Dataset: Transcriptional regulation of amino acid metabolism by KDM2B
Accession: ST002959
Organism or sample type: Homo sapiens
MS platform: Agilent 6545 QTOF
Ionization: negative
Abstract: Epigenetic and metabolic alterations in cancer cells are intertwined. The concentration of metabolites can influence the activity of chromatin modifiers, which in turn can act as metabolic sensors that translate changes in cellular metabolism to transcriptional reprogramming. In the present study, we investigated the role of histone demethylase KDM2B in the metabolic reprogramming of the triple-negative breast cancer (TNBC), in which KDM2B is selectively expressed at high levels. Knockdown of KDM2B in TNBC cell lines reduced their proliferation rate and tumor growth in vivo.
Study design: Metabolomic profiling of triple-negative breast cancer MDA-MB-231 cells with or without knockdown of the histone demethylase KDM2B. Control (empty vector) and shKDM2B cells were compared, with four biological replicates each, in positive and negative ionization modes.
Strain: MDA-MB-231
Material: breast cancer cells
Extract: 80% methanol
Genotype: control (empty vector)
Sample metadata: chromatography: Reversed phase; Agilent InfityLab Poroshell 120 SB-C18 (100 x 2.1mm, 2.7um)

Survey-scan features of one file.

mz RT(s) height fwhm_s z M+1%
324.0171 658 4.1e4 126 - -
284.9966 659 6.5e4 7 - -
423.1245 659 6.4e4 4 1 22
281.0451 659 5.7e4 8 - -
409.0506 659 4.1e4 8 - -
319.0020 659 1.3e5 12 - -
345.0177 659 5.6e4 56 - -
224.0711 659 3.7e4 5 - -
313.0121 660 7.6e4 117 - -
320.9984 661 1.0e5 10 - -
267.0066 661 5.8e4 50 - -
357.1017 661 3.8e4 6 - -
461.0074 661 3.7e4 16 - -
317.0232 662 7.9e4 26 - -
281.0047 662 5.1e4 22 - -
259.1184 662 3.8e4 8 - -
255.0263 663 1.4e5 59 - -
287.0323 663 9.8e4 9 - -
353.0242 663 9.8e4 9 - -
451.0231 663 4.5e4 81 - -
768.8548 664 9.8e4 3 2 67
301.0121 664 9.2e4 14 - -
479.0180 664 4.1e4 63 - -
250.9945 664 8.7e4 56 - -
245.1395 665 1.9e5 5 - -
228.9896 665 6.3e4 29 - -
287.1403 665 4.4e4 4 1 21
303.0077 666 1.2e5 95 - -
288.9917 666 9.9e4 33 - -
224.9944 666 8.0e4 26 - -
243.1600 666 5.7e4 6 1 23
200.9972 666 4.3e4 61 - -
202.0186 667 4.4e4 3 - -
236.0412 667 7.3e4 66 - -
259.1551 667 6.0e4 6 1 14
157.0497 668 3.8e4 6 - -
294.9824 669 3.0e5 21 1 9
347.0335 669 7.9e4 133 - -
227.1283 669 7.0e4 5 1 10
207.0294 669 4.2e4 6 - -
406.9971 669 4.2e4 4 - -
409.0142 670 3.9e4 9 - -
273.1347 671 1.1e5 4 - -
157.0148 671 5.0e4 14 - -
236.0958 672 1.4e5 6 - -
374.9903 672 4.7e4 18 - -
197.0025 672 4.5e4 45 - -
207.0040 674 4.8e4 7 - -
258.1714 674 1.2e5 5 - -
255.1603 674 3.5e4 4 - -
344.9795 676 6.4e4 10 - -
377.0249 676 5.0e4 23 - -
461.1927 676 4.3e4 13 - -
346.0566 676 4.0e4 90 - -
206.0496 676 3.8e4 5 - -
229.9158 676 3.5e4 390 - -
120.0440 676 9.4e4 5 - -
697.8732 676 6.5e4 4 2 95
267.0773 677 1.8e5 6 1 17
303.0553 677 1.6e5 4 - -
459.0114 677 5.1e4 9 - -
319.0383 677 1.5e5 42 - -
186.9977 677 5.3e4 11 - -
487.0052 678 4.2e4 72 - -
189.0352 678 6.2e4 45 - -
381.0193 679 1.1e5 241 - -
395.0344 679 6.7e4 125 - -
365.0240 680 1.2e5 11 - -
257.1398 681 2.8e5 5 1 12
293.0045 681 5.6e4 35 - -
207.0293 681 4.2e4 6 - -
311.0135 682 8.1e4 7 - -
376.9863 682 7.3e4 6 - -
229.0089 682 6.9e4 12 - -
245.0018 682 6.4e4 11 - -
298.9961 682 6.4e4 74 - -
365.1178 683 3.4e5 4 1 20
411.0470 683 5.9e4 5 - -
257.0023 683 4.5e4 32 - -
479.0170 683 4.4e4 17 - -
271.1556 683 4.3e4 19 - -
389.1816 684 6.3e4 5 1 19
187.0966 684 6.0e4 8 - -
188.9323 684 4.3e4 5 - -
713.4017 684 7.2e4 4 1 36
483.0288 684 5.2e4 54 - -
342.0073 684 4.7e4 77 - -
343.0200 685 7.9e4 23 - -
259.1185 685 4.2e4 7 - -
287.1979 685 3.7e4 4 - -
215.1283 686 5.6e4 4 - -
185.1176 686 5.1e4 5 - -
310.9961 687 6.3e4 5 - -
221.1289 688 2.0e5 5 1 14
267.1353 688 8.0e4 5 1 13
244.9851 688 7.0e4 9 - -
178.1227 688 5.3e4 5 - -
206.0166 688 4.5e4 31 - -
441.0200 688 4.3e4 24 - -
223.0969 688 2.1e5 4 1 13
